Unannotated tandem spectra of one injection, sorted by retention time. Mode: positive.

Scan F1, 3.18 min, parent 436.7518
strong (>30%): 416.351
medium (5-30%): 97.028 161.132 255.210 273.220 398.341 417.356 418.360
weak (<5%): 85.029 127.038 145.050 147.117 256.216 399.343

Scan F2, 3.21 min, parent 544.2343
strong (>30%): 275.994 416.351
medium (5-30%): 161.134 173.960 185.960 186.966 203.970 215.972 216.979 233.983 234.989 255.210 273.223 276.998 287.996 288.999 290.004 302.008 378.020 379.030 398.336 417.356

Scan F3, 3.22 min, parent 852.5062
strong (>30%): 852.507
weak (<5%): 110.067 113.058 170.027 228.039 323.089 329.073 373.142 394.127 416.351 578.382 600.091 622.022 758.050 850.487

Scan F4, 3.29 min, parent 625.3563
strong (>30%): 622.027 623.031
medium (5-30%): 468.248 477.989 540.005
weak (<5%): 331.954 344.173 393.969 413.976 415.971 455.988 469.252 475.992 541.009 558.016 593.331

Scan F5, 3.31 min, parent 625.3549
strong (>30%): 622.027
medium (5-30%): 468.248 477.990 540.005 623.031
weak (<5%): 344.171 393.971 413.975 415.972 455.986 475.992 541.008 558.014 593.330

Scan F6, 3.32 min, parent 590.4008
strong (>30%): 343.164 344.171
medium (5-30%): 345.175 468.247 469.254 590.405
weak (<5%): 271.144 285.156 325.155 470.263

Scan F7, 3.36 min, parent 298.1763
strong (>30%): 166.085 178.085 211.123 285.159
medium (5-30%): 124.077 126.090 152.070 167.090 180.101 198.112 212.129 213.138 225.137 226.147 227.152 269.127 270.135 271.142 272.151 273.152 283.141 286.161

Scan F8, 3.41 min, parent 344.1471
strong (>30%): 117.032 145.027 177.054
medium (5-30%): 107.050 126.091 149.059 151.073 178.059 327.085
weak (<5%): 91.044 91.058 100.070 118.036 146.031 152.079 178.042 189.022 220.113 295.054 299.043 308.097 318.129

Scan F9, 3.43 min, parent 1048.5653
strong (>30%): 1048.564
medium (5-30%): 622.022
weak (<5%): 219.071 255.211 497.137 530.044 715.590 765.198 1030.539

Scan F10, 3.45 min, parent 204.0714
strong (>30%): 140.056 152.060 166.063 167.074 170.060 175.034 200.024
medium (5-30%): 139.056 168.079 177.059 182.062 189.012 190.018 195.040 201.032 202.012

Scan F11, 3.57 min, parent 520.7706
strong (>30%): 236.109 294.110
medium (5-30%): 107.051 130.065 145.020 165.073 177.053 188.070 199.181 253.107 262.108 273.162 294.073 295.117 311.138 319.131 340.130 371.175 398.247 399.239 400.151 401.161

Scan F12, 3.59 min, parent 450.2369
strong (>30%): 325.154 430.331
medium (5-30%): 128.071 251.114 273.218 310.130 326.157 431.334 448.340
weak (<5%): 147.117 156.102 161.130 250.111 255.209 265.133 287.203 432.340 450.238

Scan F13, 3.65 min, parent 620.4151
strong (>30%): 477.989 540.006 558.018
medium (5-30%): 289.943 331.954 351.961 393.971 413.976 415.973 455.988 457.983 475.994 541.010
weak (<5%): 125.992 269.937 287.947 290.926 291.941 329.958 353.955 395.966 478.984

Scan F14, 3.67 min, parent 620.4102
strong (>30%): 477.990 540.006 558.018
medium (5-30%): 289.943 331.953 351.960 393.971 413.976 415.972 455.988 457.984 475.994 541.010
weak (<5%): 269.937 290.929 311.947 352.943 353.957 373.965 395.966 478.986 559.019

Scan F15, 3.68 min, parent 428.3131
strong (>30%): 428.318
medium (5-30%): 128.071 161.128 271.205
weak (<5%): 114.059 121.102 130.088 157.104 162.136 163.039 191.067 215.186 230.027 255.206 271.108 271.134 272.211 312.131 335.197 384.250 412.327 426.300

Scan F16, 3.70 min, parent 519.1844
strong (>30%): 519.190
medium (5-30%): 107.036 252.101 367.144 473.183 474.191 475.205
weak (<5%): 121.031 135.048 139.038 181.083 264.030 328.094 339.176 368.147 378.133 400.161 401.159 409.164

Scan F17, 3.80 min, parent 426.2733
strong (>30%): 301.190
medium (5-30%): 272.152 300.184 302.192 426.277
weak (<5%): 122.095 123.074 126.089 136.114 161.136 178.087 180.102 202.112 216.094 242.177 271.203 302.151 303.167 303.196 408.291 409.300

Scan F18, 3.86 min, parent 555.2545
strong (>30%): 555.261
weak (<5%): 145.029 156.073 163.038 178.088 180.102 201.138 211.129 213.090 213.138 237.119 293.130 303.098 325.129 358.197 483.242 493.269 495.235 511.274 528.262 536.235 537.252

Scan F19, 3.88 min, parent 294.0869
strong (>30%): 149.015 220.052
medium (5-30%): 115.052 116.060 128.059 144.058 150.017 151.013 156.080 157.085 177.010 184.076 185.085 192.059 212.071 213.087 221.057 222.050 248.045
weak (<5%): 140.047 170.060 194.035

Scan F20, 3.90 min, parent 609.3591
strong (>30%): 359.193 484.280 609.366
medium (5-30%): 166.087 180.103 301.160 360.201 485.283 486.287 607.224
weak (<5%): 119.050 215.066 259.153 267.148 295.093 298.105 303.171 319.167 358.194 359.127 455.189 469.159

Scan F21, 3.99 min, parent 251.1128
strong (>30%): 134.046 182.049
medium (5-30%): 135.047 165.023 167.023 183.053 194.049
weak (<5%): 109.049 150.000 184.046

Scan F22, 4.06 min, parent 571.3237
strong (>30%): 148.076 321.156 322.163 323.173 446.240 447.249 448.254 571.328
medium (5-30%): 155.067 160.102 167.070 202.084 281.164 299.174 300.183 303.150 315.180 402.253 403.274 404.265 449.266 466.233

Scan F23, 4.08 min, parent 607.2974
strong (>30%): 322.165 446.246 447.248 448.256 571.326 572.334
medium (5-30%): 148.073 177.054 267.147 294.154 303.155 321.162 323.168 324.174 327.178 402.242 403.251 446.168 447.180 449.266 482.143 549.351

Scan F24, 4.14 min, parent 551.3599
strong (>30%): 300.182 301.190 426.275 551.358
medium (5-30%): 299.175 302.193 425.266 427.278 549.342
weak (<5%): 424.258 428.281

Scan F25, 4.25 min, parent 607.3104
strong (>30%): 299.138 301.147 464.217 465.223 466.229 480.126 589.302
medium (5-30%): 166.085 180.101 245.135 315.049 346.193 347.189 348.203 392.194 406.208 421.232 422.233 447.216 481.123 571.287 590.304

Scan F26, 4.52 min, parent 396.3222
strong (>30%): 396.327
medium (5-30%): 87.029 98.960 168.985 177.079 209.068 222.083 307.149 313.204 337.206 339.214 394.316

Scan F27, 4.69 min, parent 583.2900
strong (>30%): 521.292 523.269 524.264 565.280 583.288
medium (5-30%): 137.128 180.098 257.167 258.169 267.145 364.170 386.216 479.275 522.292 525.269 537.289 538.290 539.284 558.016 566.288 567.284 581.271

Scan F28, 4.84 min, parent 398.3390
strong (>30%): 398.341
weak (<5%): 98.096

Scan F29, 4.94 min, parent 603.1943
strong (>30%): 480.128
medium (5-30%): 315.054 406.089 479.127 481.134
weak (<5%): 84.063 126.091 178.085 180.098 209.076 215.064 273.224 337.202 338.207 360.223 366.171 376.126 407.096 452.126 478.114 558.022 601.306

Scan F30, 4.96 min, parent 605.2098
strong (>30%): 480.127
medium (5-30%): 315.050 481.132 482.136
weak (<5%): 126.090 316.050 406.094 462.121 479.126 605.213

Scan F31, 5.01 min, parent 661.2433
strong (>30%): 559.217 619.243 620.244 661.248
medium (5-30%): 203.109 284.125 298.203 298.805 321.087 350.150 360.148 434.176 472.160 498.155 531.229 560.222 587.210 588.198 602.028 621.247 629.226

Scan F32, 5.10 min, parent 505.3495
strong (>30%): 255.186 256.192
medium (5-30%): 241.169 257.198 258.206 380.269 381.276 382.284 505.355
weak (<5%): 105.069 180.100 203.110 255.119 256.120 281.095 309.088 339.222 362.143 366.251 502.355 503.330

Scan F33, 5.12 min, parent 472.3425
strong (>30%): 271.206 412.320 413.322
medium (5-30%): 121.104 149.095 161.133 162.130 187.145 272.208 273.215 383.293 394.312 395.301 414.334 454.331 472.341
weak (<5%): 107.089 121.068 145.099 163.109 217.157 253.192

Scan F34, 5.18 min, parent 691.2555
strong (>30%): 691.263
medium (5-30%): 261.128 349.962 477.993 540.000 582.018 601.238 602.009 632.257 633.239 663.260 673.254
weak (<5%): 137.097 173.124 227.160 515.052 571.190 573.225 586.189 661.232 676.246 689.412

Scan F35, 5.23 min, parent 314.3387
strong (>30%): 314.343
medium (5-30%): 109.100 155.083 156.179 174.186 175.188 181.101 186.220 312.326
weak (<5%): 107.089

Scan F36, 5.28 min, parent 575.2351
strong (>30%): 330.098 450.154 451.160
medium (5-30%): 238.109 304.118 312.084 319.182 331.095 339.218 572.048 575.238
weak (<5%): 85.031 177.032 195.140 245.111 330.860 416.185 452.179 545.227

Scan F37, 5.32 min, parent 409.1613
strong (>30%): 409.162
medium (5-30%): 132.010 271.228 321.216 337.201 339.221
weak (<5%): 86.058 98.976 109.103 122.070 123.041 140.036 161.133 174.004 194.096 195.120 226.247 228.115 289.131 309.112 334.925 407.243

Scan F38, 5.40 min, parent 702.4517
strong (>30%): 316.285
medium (5-30%): 201.097 263.122 280.263 298.274 317.287
weak (<5%): 95.080 130.087 133.107 227.090 264.121 281.267 299.275 405.188 409.124 409.157

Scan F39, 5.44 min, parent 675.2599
strong (>30%): 675.265
medium (5-30%): 555.177 660.249 662.241
weak (<5%): 201.181 214.178 223.101 233.110 312.159 409.160 497.180 556.195 573.207 617.216 633.248 644.245 645.245 646.208 657.262 661.191 661.243 673.354

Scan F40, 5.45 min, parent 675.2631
strong (>30%): 675.266
medium (5-30%): 644.248 660.245 661.247
weak (<5%): 497.183 498.193 555.191 556.210 557.196 573.192 574.214 617.227 618.225 643.244 645.244 646.240 657.251 658.252 662.249 663.247 673.331 673.373

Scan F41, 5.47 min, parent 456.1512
strong (>30%): 263.083 281.091
medium (5-30%): 207.093 264.082 282.093 291.074 309.083 456.154
weak (<5%): 125.094 131.087 158.096 159.112 161.134 179.111 180.109 206.084 217.073 221.074 235.084 281.158 310.063 399.324

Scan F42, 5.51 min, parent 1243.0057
strong (>30%): 187.106
medium (5-30%): 99.046 129.103 155.070 156.077 185.074 191.085 199.102 205.105 209.095 213.123 298.141 316.160 481.281 499.292 612.377 635.316 651.284 652.278 720.364 1147.650 1243.004

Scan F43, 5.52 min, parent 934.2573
strong (>30%): 187.108
medium (5-30%): 129.102 188.111 209.094 242.186 298.139 316.152 499.287
weak (<5%): 84.083 86.096 136.077 181.096 228.131 300.158 317.153 481.275 486.258 607.273 612.370 635.316 720.355 833.434

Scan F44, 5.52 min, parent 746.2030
strong (>30%): 187.108
medium (5-30%): 86.096 129.107 136.075 187.073 188.114 200.141 201.092 209.095 214.115 242.185 300.156 311.173 315.165 316.147 399.103 443.210 499.286 555.308 625.169 683.412 698.408

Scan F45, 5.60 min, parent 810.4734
strong (>30%): 196.097 354.119 810.475
medium (5-30%): 149.130 178.087 179.071 191.177 201.159 205.194 243.028 287.052 355.126 355.259 372.131 393.366 414.264 453.187
weak (<5%): 191.074 363.138 373.139 439.353 551.252

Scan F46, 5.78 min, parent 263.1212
strong (>30%): 112.991 131.002 149.011
medium (5-30%): 95.080 97.026 98.976 107.086 110.974 128.984 140.986 159.113 161.013 167.022 170.999 177.004 185.041 190.020 191.022 203.020 205.037 233.031 257.111

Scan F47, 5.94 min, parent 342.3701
strong (>30%): 342.372
medium (5-30%): 184.206 186.220 202.215
weak (<5%): 86.062 121.042 122.103 133.105 136.933 140.083 159.112 185.209 200.204 201.202 203.226 209.104 213.107 231.121 240.235 289.037

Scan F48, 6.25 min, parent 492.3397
strong (>30%): 165.091
medium (5-30%): 164.084 166.093 184.075 205.119 456.324 474.336
weak (<5%): 107.087 121.063 137.095 145.098 173.129 189.124 195.007 203.104 457.328 475.338

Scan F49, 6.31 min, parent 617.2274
strong (>30%): 282.981 617.231
medium (5-30%): 182.999 201.007 228.948 246.960 264.970 283.018 300.990 317.178 335.188 337.273 357.019 375.023 540.013 557.215
weak (<5%): 219.020 391.211 475.996 477.984 489.186 599.214

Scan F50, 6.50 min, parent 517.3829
strong (>30%): 517.385
medium (5-30%): 435.176 487.375 488.385 515.367
weak (<5%): 187.115 195.966 311.136 335.182 395.248 436.188 447.238 448.238 449.251 501.339 515.266

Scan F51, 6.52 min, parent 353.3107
strong (>30%): 353.314
medium (5-30%): 213.164 265.265 309.286
weak (<5%): 126.078 158.052 159.118 160.995 195.060 219.135 227.183 310.291 335.301

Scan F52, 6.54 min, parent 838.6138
strong (>30%): 838.616
medium (5-30%): 255.210 256.214 820.601
weak (<5%): 121.091 162.137 209.117 215.171 230.135 243.212 251.122 257.228 261.221 292.906 307.225 416.348 427.100 483.255 622.021 816.265 822.615 836.519

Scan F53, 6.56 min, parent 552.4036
strong (>30%): 136.111 180.101 259.180 516.382
medium (5-30%): 151.073 165.090 181.105 211.041 299.174 300.183 426.272 442.367 517.393 518.389 534.391
weak (<5%): 124.079 126.091 166.094 301.189 370.202 457.311 458.313

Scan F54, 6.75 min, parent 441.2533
strong (>30%): 98.983 155.010
medium (5-30%): 116.072 156.017 165.094 357.277 411.190 429.193 431.204 431.236
weak (<5%): 109.101 147.119 171.112 173.019 175.115 246.158 251.123 253.192 255.206 261.191 408.191 413.201

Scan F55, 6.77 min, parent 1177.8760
strong (>30%): 357.278
medium (5-30%): 339.267 358.282 375.289 785.591
weak (<5%): 359.285 376.292 767.581 786.596

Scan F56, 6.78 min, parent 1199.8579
strong (>30%): 415.281
medium (5-30%): 416.284 807.573 808.577
weak (<5%): 417.288 433.292

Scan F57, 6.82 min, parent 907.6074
strong (>30%): 261.221 335.258 353.268
medium (5-30%): 109.101 135.116 149.131 163.147 173.133 233.226 243.210 262.225 279.233 336.263 354.272 357.279 358.280 497.309 515.260 537.301
weak (<5%): 121.102 187.149 244.214

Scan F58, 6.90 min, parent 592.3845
strong (>30%): 217.129 592.389
medium (5-30%): 115.087 157.097 158.082 182.091 199.117 218.135 261.097 288.119 313.272 320.137
weak (<5%): 112.089 175.122 200.104 242.160 243.088 283.021 286.153 287.115 303.112 313.159

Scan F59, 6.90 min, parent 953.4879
strong (>30%): 622.030
medium (5-30%): 155.068 159.057 184.071 211.143 313.278 334.142 343.140 371.135 456.230 463.142 484.220 520.341 623.034
weak (<5%): 117.058 139.082 183.149 197.133 353.172 476.262 521.332 644.007

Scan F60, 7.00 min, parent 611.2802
strong (>30%): 611.288
medium (5-30%): 165.089 174.992 181.089 199.075 305.104 332.131 333.148 334.149 406.180 494.279 573.241
weak (<5%): 163.145 301.102 552.283

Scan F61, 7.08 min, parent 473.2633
strong (>30%): 308.944 313.273 433.233 449.197
medium (5-30%): 136.929 154.942 165.093 172.951 190.960 195.005 203.174 210.964 228.981 270.927 290.933 346.958 353.263 364.968 415.223 431.191 450.198 467.207

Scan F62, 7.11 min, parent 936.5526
strong (>30%): 313.273 454.290
medium (5-30%): 216.065 282.278 314.274 393.241 436.283 455.301 501.359
weak (<5%): 120.081 184.077 198.048 303.054 313.217 433.227 437.289 455.267 469.171 476.277 602.697 622.034 926.926

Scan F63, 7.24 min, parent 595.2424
strong (>30%): 264.969 282.978 300.989 595.243
medium (5-30%): 182.994 201.008 240.968 246.959 295.189 301.996 313.203 331.216 357.013 369.225 375.028 387.240 467.206 535.218 577.235
weak (<5%): 283.986 314.216 376.030

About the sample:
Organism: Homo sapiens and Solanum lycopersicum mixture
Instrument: maXis
Material: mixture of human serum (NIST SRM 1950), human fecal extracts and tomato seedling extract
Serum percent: 0
Extract: 70/30 methanol/water, SPE Oasis HLB
Study: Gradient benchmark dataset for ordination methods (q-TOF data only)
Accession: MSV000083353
